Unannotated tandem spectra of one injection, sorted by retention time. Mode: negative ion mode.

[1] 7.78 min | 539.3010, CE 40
214.1904 100
471.3179 25
301.0040 21
539.3011 17
427.3286 13
214.2159 12
227.9354 8
101.8737 7
251.7430 7

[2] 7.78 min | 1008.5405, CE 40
300.9917 100
585.3444 24
978.8280 22
716.3920 22
112.9851 21
96.9854 21
893.1294 20
586.9988 20
710.7607 20

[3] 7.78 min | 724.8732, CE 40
214.9127 100
300.9816 23
214.8915 15
112.9848 11
593.0267 8
349.0292 8
311.1070 7

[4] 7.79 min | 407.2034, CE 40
271.2274 100
339.2157 83
112.9843 78
300.9789 66
361.1904 14
387.0095 14
366.9951 13
326.9928 12
320.9404 11
212.0048 9
143.8984 8

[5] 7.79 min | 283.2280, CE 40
283.2320 100
239.2029 24
216.9917 17
242.9906 14
262.9973 10
222.9828 9
166.9936 8
214.9953 8
116.9958 8
235.0011 7
254.9904 6
265.1849 6
120.9810 6
128.9969 6

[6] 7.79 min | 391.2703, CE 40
370.9981 100
214.7557 92
266.9917 91
302.9905 88
300.9691 77
282.9317 68
204.9943 66
350.9904 66
148.0881 63
206.9932 56

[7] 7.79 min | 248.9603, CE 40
112.9845 100

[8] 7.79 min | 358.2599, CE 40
300.9839 100
317.7600 16
217.7828 15
290.9905 15
198.1109 14

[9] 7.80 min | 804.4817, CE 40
281.2489 100
255.2323 44
300.9768 34
744.5710 18
78.9582 12
279.2347 10
771.4072 8
306.3270 8
412.3706 8
136.1426 7
265.7202 7
95.9715 6

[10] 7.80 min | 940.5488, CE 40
215.0487 100
300.9827 22
193.0927 9
817.1143 9
766.3893 8
243.9180 8
474.9963 8
78.8909 8
188.8910 7
158.9471 7

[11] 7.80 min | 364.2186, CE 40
296.2312 100
364.2156 47
159.9784 32
300.9936 32
278.2229 20
318.2178 17
227.9688 16
131.9845 15
280.1999 12
184.1429 8
158.9783 8
183.1396 7
130.9843 7

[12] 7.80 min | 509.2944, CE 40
304.9145 100
509.2951 96
174.9554 82
146.9604 49
300.9825 39
96.9594 15
71.0801 6
72.9395 5

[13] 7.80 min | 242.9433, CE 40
174.9554 100
146.9602 74
118.9652 16

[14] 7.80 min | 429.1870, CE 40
112.9846 100
157.0106 51
89.0232 45
293.2171 29
220.8289 28
315.1997 27
220.8033 17
408.9934 16
361.2032 13
338.3862 10
110.9754 10
300.9778 10
373.9907 9

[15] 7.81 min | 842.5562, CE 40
215.7579 100
300.9837 25
357.8793 10
108.9016 10
184.8082 10

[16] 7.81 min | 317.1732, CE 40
112.9845 100
180.9724 12
214.1573 4

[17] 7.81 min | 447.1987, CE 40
174.9554 100
146.9603 46
242.9435 44
215.0595 9
310.9314 7
118.9651 4

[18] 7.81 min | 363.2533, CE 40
295.2278 100
158.9776 32
317.2091 19
277.2175 16
130.9825 14
279.1960 12
226.9657 11
195.1379 10
183.1384 8
114.9874 5

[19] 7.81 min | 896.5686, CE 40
300.9754 100
112.9852 33
96.1009 28
464.7271 28
182.1032 27

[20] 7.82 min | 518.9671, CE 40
268.9826 100
300.9890 91
110.9758 77
218.9885 74
168.9905 62
318.9839 58
178.9489 42
178.9644 38
118.9918 23
158.9201 21
90.0055 21
314.9432 20
233.8556 19

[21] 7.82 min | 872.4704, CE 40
300.9886 100
710.2104 32
633.5859 19
616.4447 18
112.9848 17
284.2683 17
618.5137 17
615.8713 17
686.7018 16
379.0827 16
397.4503 16
101.8907 16
511.9794 15

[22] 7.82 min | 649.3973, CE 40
300.9999 100
93.0934 28
255.9010 28
77.0072 27
271.2808 25
123.0186 24

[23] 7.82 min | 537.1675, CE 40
112.9847 100
401.1962 37
340.3344 23
469.1843 22
301.0107 21
339.3319 15
248.9615 15
355.1851 13
233.1186 12
333.2066 12
265.1506 12
316.9498 11
190.9945 10
196.2004 10

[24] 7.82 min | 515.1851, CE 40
174.9554 100
242.9434 49
146.9602 39
310.9314 16
301.0022 5

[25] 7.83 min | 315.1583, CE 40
315.1597 100
110.9745 79
214.8584 63
247.1735 51
247.2100 46
178.9498 25
121.0662 19
178.9649 17
150.9550 15
300.9827 11
272.1425 11
217.1217 11
93.0344 9
266.9872 9

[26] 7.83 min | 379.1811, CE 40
174.9554 100
146.9603 48
242.9434 26
315.1945 9
379.1780 9
293.2122 7
118.9652 5

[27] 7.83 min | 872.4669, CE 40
216.2028 100
300.9794 20
112.9856 16
644.5026 13
64.0551 12
398.0203 11
121.9631 11

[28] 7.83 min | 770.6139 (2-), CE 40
770.6136 100
279.2324 85
300.9878 51
280.2370 49
281.2483 33
282.2524 33
221.6042 26
590.5486 24
608.5604 20
221.6252 19
152.9956 19
1323.7452 17
281.2838 17
300.9301 16

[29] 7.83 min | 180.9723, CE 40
112.9845 100

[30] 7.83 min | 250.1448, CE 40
250.1447 100
113.9879 3
112.9845 3
214.1695 1
214.1427 1
234.1134 1

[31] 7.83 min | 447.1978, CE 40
174.9553 100
242.9433 45
146.9602 40
213.9718 8
112.9844 6
310.9300 6
379.1882 5
118.9652 5
213.9983 4

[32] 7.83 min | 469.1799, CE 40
112.9845 100
300.9738 46
265.1525 28
401.1985 27
333.2094 22
301.0161 21
315.1969 21
355.1869 16
248.9646 10
108.0633 10
111.1006 8

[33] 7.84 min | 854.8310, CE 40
300.9845 100
324.2432 28
600.1971 27
225.8377 26
64.0620 26
71.0375 25

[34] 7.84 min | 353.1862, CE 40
353.1892 100
148.9565 55
216.1365 33
216.9435 28
295.2318 20
120.9618 18
96.9597 17
216.1620 14
285.2107 12
301.0071 10
284.9358 9
264.9909 9
332.9934 8
277.2196 7

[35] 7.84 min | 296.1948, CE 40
278.2199 100
196.1418 48
296.1959 37
195.1384 26
214.9391 18
278.1875 17
171.1017 8
172.1054 8
159.9788 7
59.0130 5
113.0969 5

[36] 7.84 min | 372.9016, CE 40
174.9556 100
300.9971 81
304.9136 71
146.9600 62
357.0125 53
225.0106 26
353.0053 18
208.9786 18
228.9917 17
305.1773 13
110.9751 12
214.0532 12
248.9975 11
283.0009 9

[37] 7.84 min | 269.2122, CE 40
269.2123 100
213.9285 9
225.2218 5
228.9883 3
248.9981 3
111.0816 2
127.1131 2
213.9538 1
132.9794 1
240.9918 1
154.9930 1
116.9955 1
180.9910 1
182.9886 1

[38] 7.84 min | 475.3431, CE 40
475.3465 100
300.9990 31
112.9855 19
271.2300 17
413.3485 15
339.2196 15
357.3209 13
172.0067 5
259.0033 5
454.9950 5
154.1134 5
162.1718 5
115.0448 4

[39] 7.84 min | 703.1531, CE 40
300.9828 100
279.1092 38
112.9850 36
638.9421 33
90.1196 33

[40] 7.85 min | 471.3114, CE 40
215.0584 100
471.3117 69
427.3277 32
301.0042 29
411.2950 18
109.0652 16
305.2315 10
309.3746 9
317.1707 9
112.9844 8

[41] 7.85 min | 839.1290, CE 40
213.8121 100
301.0072 20
300.9654 8
521.6960 7
694.7679 6
367.2636 6
644.5662 6
251.9266 5

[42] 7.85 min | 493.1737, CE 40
216.0879 100
379.1802 96
174.9554 46
300.9881 22
146.9610 21
288.9396 19
340.0868 12
101.8995 10
112.9848 9
110.1131 9

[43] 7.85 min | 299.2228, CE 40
299.2255 100
281.2122 72
282.9960 40
231.1749 35
278.9906 23
237.2253 21
216.0753 19
266.9674 14
150.9890 13
185.0085 12
94.9246 9
259.0026 9
218.9886 8
238.9954 8

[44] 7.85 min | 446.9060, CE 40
174.9553 100
146.9601 44
242.9434 43
215.8636 10
310.9304 6
379.1872 5
118.9665 5

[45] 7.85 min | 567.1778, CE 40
112.9845 100
363.2154 44
295.2281 24
301.0069 15
158.9784 14
180.9721 13
248.9628 8
226.9687 7
277.2221 7
317.2135 5
300.9651 5
431.2051 5

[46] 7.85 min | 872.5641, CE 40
300.9749 100
301.0162 46
710.3822 42
112.9851 22
502.0132 20
642.0618 19
455.4125 19
90.9524 15

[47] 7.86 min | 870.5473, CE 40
301.0075 100
710.6479 49
300.9654 32
401.9535 23
112.1045 22
205.8823 22
90.9233 20

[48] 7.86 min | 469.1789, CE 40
265.1483 100
112.9846 69
96.9592 37
301.0007 36
248.9633 15
401.1973 12
333.2074 12
355.1850 10
315.1974 9
333.1399 8
109.8609 8
122.0409 7
241.0098 6

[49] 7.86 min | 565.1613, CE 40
213.7781 100
112.9845 70
213.8041 43
300.9966 41
89.0239 20
157.0122 19
315.1972 10
562.2077 9
292.9886 9
110.9749 8
180.9741 8
388.1113 8

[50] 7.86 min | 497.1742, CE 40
112.9844 100
213.7620 90
213.8015 67
157.0126 54
293.2162 45
89.0233 37
361.2043 34
300.9987 28
110.9761 19
225.0023 18
292.9884 18
118.9921 16
213.8442 15
84.9111 15

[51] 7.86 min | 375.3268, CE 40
375.3269 100
102.9557 23
333.3176 6
300.9944 5
238.9311 5
112.9850 4
170.9451 3
81.0338 2
354.9963 2
314.9895 2
359.0158 1
334.9954 1
307.2316 1
122.0360 1

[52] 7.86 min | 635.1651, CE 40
300.9882 100
112.9860 50
363.2198 19
361.4349 17
61.0714 13

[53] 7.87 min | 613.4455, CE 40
300.9802 100
295.2278 98
317.2145 36
277.2207 30
195.1401 29
139.9318 21
552.2018 17
128.8987 16
198.1005 16
497.1890 15
408.8510 15
171.1036 15
70.0454 14
81.0011 14

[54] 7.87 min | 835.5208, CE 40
301.0015 100
710.7918 35
710.6529 17
374.8021 16
244.0101 13
191.2030 12
71.0341 12
64.0747 12

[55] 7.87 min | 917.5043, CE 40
300.9922 100
711.3704 27
809.1490 21
711.4956 20
623.0636 18

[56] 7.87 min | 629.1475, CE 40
300.9918 100
379.1850 38
602.2681 37
551.9001 36
170.9970 31
270.1772 31
448.3878 30

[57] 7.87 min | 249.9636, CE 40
113.9879 100
112.9844 96
234.1164 17

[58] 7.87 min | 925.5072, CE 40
300.9740 100
301.0166 53
153.8511 28
344.3847 27
365.3205 25
643.2470 25
77.0616 24
73.9333 24
134.9511 22

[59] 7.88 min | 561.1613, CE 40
379.1815 100
301.0050 99
174.9551 86
447.1770 45
146.9617 40
242.9462 23
112.9855 22
425.1900 20
109.9867 19
267.0887 15
163.0200 14
204.9235 14
134.0810 14

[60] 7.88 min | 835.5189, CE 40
300.9709 100
301.0133 92
710.6614 79
455.0880 33
310.7346 31
193.1254 29
304.9134 29

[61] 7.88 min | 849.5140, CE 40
271.2276 100
78.9579 77
279.2328 57
220.0220 45
241.0154 45
152.9964 43
300.9875 39
219.9974 20
223.0039 16
240.9895 14
623.3664 13
388.6819 13
69.0273 13
315.2605 12

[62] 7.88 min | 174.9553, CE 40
146.9602 100
118.9652 32
174.9554 16
160.9759 4

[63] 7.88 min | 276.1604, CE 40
276.1606 100
233.1545 12
214.8651 11
229.1611 2
214.8402 2
220.1487 2
246.1642 1
149.1570 1
52.0422 1

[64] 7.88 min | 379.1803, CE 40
174.9552 100
146.9601 47
379.1794 25
242.9433 22
118.9652 5

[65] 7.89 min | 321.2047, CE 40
321.2047 100
253.2173 22
301.0143 5
174.9568 4
273.1880 3
300.9721 3
240.9906 3
225.1877 2
254.9876 2
146.9620 2
252.9919 2
92.9953 2
305.1764 2
271.1696 2

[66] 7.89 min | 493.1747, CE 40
379.1808 100
174.9573 33
301.0141 28
300.9695 26
146.9606 18
288.9408 17
112.9857 10
210.7910 9
302.3510 8
266.1479 8
232.8781 8
229.0198 8
183.0093 7

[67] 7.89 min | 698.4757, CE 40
239.2044 100
301.0215 95
300.9624 89
304.1251 62
484.4402 56

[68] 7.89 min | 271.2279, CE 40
271.2279 100
225.2219 3
216.1224 2
253.2172 1
269.2128 1

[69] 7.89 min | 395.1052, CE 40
265.1478 100
96.9589 69
395.1054 50
190.9273 9
146.9377 9
102.9474 7
300.9713 5
180.9138 4

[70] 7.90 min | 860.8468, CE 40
300.9778 100
710.0740 34
301.0194 28
134.1682 19
94.9939 16
65.0507 14

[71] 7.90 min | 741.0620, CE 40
281.2486 100
279.2326 88
152.9950 65
78.9578 64
277.2175 32
300.9771 29
255.2361 16
710.3206 13
280.2393 9
458.2765 7
96.9694 6
265.1508 6
575.3561 5

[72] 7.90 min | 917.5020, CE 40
300.9830 100
710.6751 22
710.5328 22
382.2675 14
776.3224 13
64.0874 13
111.9276 13
338.1245 12

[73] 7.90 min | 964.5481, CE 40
300.9874 100
710.6864 29
638.3403 23
132.1757 19

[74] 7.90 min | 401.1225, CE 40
265.1479 100
96.9589 37
333.1354 18
355.1802 6

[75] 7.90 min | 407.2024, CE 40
271.2281 100
339.2148 90
112.9843 84
216.8236 27
216.8032 18
216.8441 15
89.0238 12
346.9977 12
300.9752 12
366.9863 8
54.9487 6
64.0503 6

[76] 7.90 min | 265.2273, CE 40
96.9589 100

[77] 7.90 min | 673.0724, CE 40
214.0182 100
300.9960 34
214.0441 30
265.1521 21
613.0268 9
78.9590 9
119.9198 9
411.1901 8
149.1964 8

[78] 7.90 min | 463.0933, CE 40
395.1059 100
265.1476 96
96.9588 59
215.0608 53
174.9550 25
146.9620 21
300.9921 20
190.9296 10
146.9389 9
102.9482 9
443.0105 5
342.4151 5
387.8872 5
109.9131 5

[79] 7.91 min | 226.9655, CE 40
158.9777 100
130.9827 86
114.9874 19
206.9873 12
178.9926 12
102.9874 11
86.9933 10
181.0732 8
142.9933 8
163.0006 7
140.9957 5

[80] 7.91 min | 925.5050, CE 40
301.0046 100
300.9527 66
358.2486 40
278.2365 36
790.0421 35
500.7439 35
101.0851 34

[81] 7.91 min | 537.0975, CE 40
265.1479 100
333.1353 44
96.9589 35
112.9845 7
301.0004 5
265.1183 4

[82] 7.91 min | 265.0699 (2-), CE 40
96.9589 100

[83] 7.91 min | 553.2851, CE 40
265.1480 100
96.9590 60
553.2850 36
216.8271 5
301.0048 4
216.8065 4

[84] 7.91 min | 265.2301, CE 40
96.9589 100

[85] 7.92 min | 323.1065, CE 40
265.1480 100
96.9589 55
323.1073 21
300.9845 9
302.9911 6

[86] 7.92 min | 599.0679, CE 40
301.0110 100
300.9681 73
265.1517 61
146.9617 37
96.9594 33
174.9567 31
395.1132 28
177.9205 21
237.1627 20
113.1522 19
105.9816 19

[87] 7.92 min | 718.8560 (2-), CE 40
213.5880 100
300.9734 16
174.9553 11
265.1479 10
142.9772 5
1184.9705 5
820.9023 5
322.0711 5
173.8321 4

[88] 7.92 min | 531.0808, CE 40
265.1478 100
395.1046 78
96.9589 40
174.9554 40
301.0081 37
300.9655 20
146.9622 19
265.1172 13
190.9299 11
242.9461 10
146.9391 8
304.7888 8
286.7774 8
346.0303 7

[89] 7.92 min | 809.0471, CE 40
213.9437 100
300.9809 25
213.9182 16
635.8873 7
287.2568 7

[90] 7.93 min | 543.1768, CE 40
112.9845 100
271.2321 43
301.0036 42
339.2186 40
180.9731 19
524.9509 17
213.8832 16
278.2816 15
271.7367 15
227.0153 15
375.1513 14
147.8876 14
357.4359 14
420.2914 14

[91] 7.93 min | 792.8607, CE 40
216.8249 100
300.9716 92
216.8041 79
216.8460 60
301.0190 56
216.8715 40
709.7307 39
270.1469 30
112.9858 30
746.1551 28
217.2653 28
216.7769 28
108.9863 26
209.9769 24

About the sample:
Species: Triticum aestivum
MS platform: Thermo Q Exactive HF-X Orbitrap
Strain: Zhengmai 7698
Extract: 80% methanol
Method: negative polarity, C18
Material: grain
Sample: cultivar: ZM7698; chromatography: Reversed phase; Thermo Hypersil GOLD C18 (100 x 2.1mm, 1.9um)
Dataset: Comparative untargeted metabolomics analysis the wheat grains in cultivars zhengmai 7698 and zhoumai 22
